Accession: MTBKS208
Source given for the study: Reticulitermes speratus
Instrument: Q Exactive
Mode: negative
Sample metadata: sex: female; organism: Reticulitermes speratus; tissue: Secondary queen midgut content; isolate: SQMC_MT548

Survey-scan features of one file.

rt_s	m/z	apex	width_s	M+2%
2057	437.8463	1.3e4	24	-
2057	307.8900	1.3e4	33	-
2057	568.8309	1.3e4	24	-
2059	409.9553	2.5e4	167	-
2059	659.5488	2.0e4	8	-
2059	854.5901	1.8e4	25	-
2059	399.8533	1.8e4	52	-
2059	264.8738	1.5e4	47	-
2059	407.8253	1.3e4	27	-
2061	426.9080	2.1e4	48	-
2061	332.8702	1.3e4	48	-
2063	859.5562	2.3e4	25	-
2063	482.8102	1.8e4	35	-
2063	361.9704	1.8e4	37	-
2063	343.1235	1.7e4	16	-
2063	977.5264	1.7e4	12	-
2063	316.8755	1.4e4	47	-
2063	698.9102	1.3e4	50	-
2066	500.8436	2.1e4	54	-
2066	807.5831	1.9e4	13	-
2066	294.9533	1.7e4	52	-
2066	393.8928	1.6e4	83	-
2066	812.4844	1.4e4	17	-
2066	316.8961	1.3e4	45	-
2066	440.7911	1.3e4	29	-
2068	796.5107	2.1e4	11	-
2068	573.4838	1.9e4	10	-
2068	574.4775	1.8e4	10	-
2068	454.8911	1.7e4	20	-
2068	308.9604	1.4e4	49	-
2068	368.0051	1.3e4	20	-
2068	566.5142	1.3e4	14	-
2070	602.4907	3.0e4	17	-
2070	286.8740	1.4e4	54	-
2072	530.8653	1.8e4	50	-
2072	428.8377	1.7e4	45	-
2072	270.8908	1.6e4	81	-
2074	755.5099	2.1e4	12	-
2074	524.8481	2.0e4	48	-
2074	629.5095	1.6e4	12	-
2074	272.9672	1.6e4	50	-
2074	291.8835	1.3e4	19	-
2074	254.9054	1.3e4	47	-
2075	411.3839	3.4e4	15	-
2075	843.5834	3.0e4	21	-
2075	416.8824	2.9e4	92	-
2075	631.5145	2.7e4	15	-
2075	562.8127	2.1e4	25	-
2075	501.8574	1.4e4	25	-
2078	690.5065	4.0e4	11	-
2078	770.5326	3.9e4	22	-
2078	396.8898	1.7e4	35	-
2078	280.9403	1.4e4	19	-
2080	744.5510	2.0e4	14	-
2080	717.5545	2.0e4	13	-
2080	375.8774	1.9e4	52	-
2080	521.2128	1.7e4	26	-
2080	792.8976	1.4e4	15	-
2082	931.5491	1.7e4	9	-
2082	222.9841	1.6e4	59	-
2082	377.8446	1.3e4	52	-
2084	972.4972	3.7e4	14	-
2084	862.5324	2.9e4	8	-
2084	919.5562	2.8e4	17	-
2084	1024.5106	2.3e4	12	-
2084	475.8114	1.7e4	25	-
2086	626.5361	1.7e4	10	-
2086	446.9040	1.4e4	41	-
2086	437.9887	1.4e4	23	-
2086	302.9432	1.3e4	77	-
2086	451.8667	1.3e4	47	-
2088	574.4775	3.3e4	10	-
2088	878.5078	2.7e4	15	-
2088	696.4864	2.0e4	10	-
2088	307.9370	1.8e4	20	-
2090	364.8689	3.0e4	36	-
2090	787.5957	2.5e4	15	-
2090	766.5390	2.4e4	12	-
2090	296.8818	2.1e4	42	-
2090	848.6025	2.0e4	12	-
2090	270.9003	2.0e4	47	-
2090	425.8410	1.9e4	48	-
2090	336.9303	1.7e4	49	-
2090	384.8626	1.4e4	48	-
2090	286.8648	1.3e4	50	-
2092	523.3302	2.9e4	19	-
2092	540.8222	1.8e4	52	-
2092	563.1268	1.4e4	48	-
2094	297.1526	1.4e4	79	-
2094	434.1639	1.3e4	27	-
2099	984.5428	3.2e4	22	-
2099	295.0431	1.6e4	30	-
2099	381.9992	1.5e4	30	-
2099	244.9850	1.4e4	32	-
2101	355.1006	1.8e4	65	-
2103	944.5694	3.9e4	17	-
2103	1089.5015	3.3e4	17	-
2103	346.9941	3.3e4	60	-
2103	992.5643	3.2e4	15	-
2103	371.0038	3.0e4	17	-
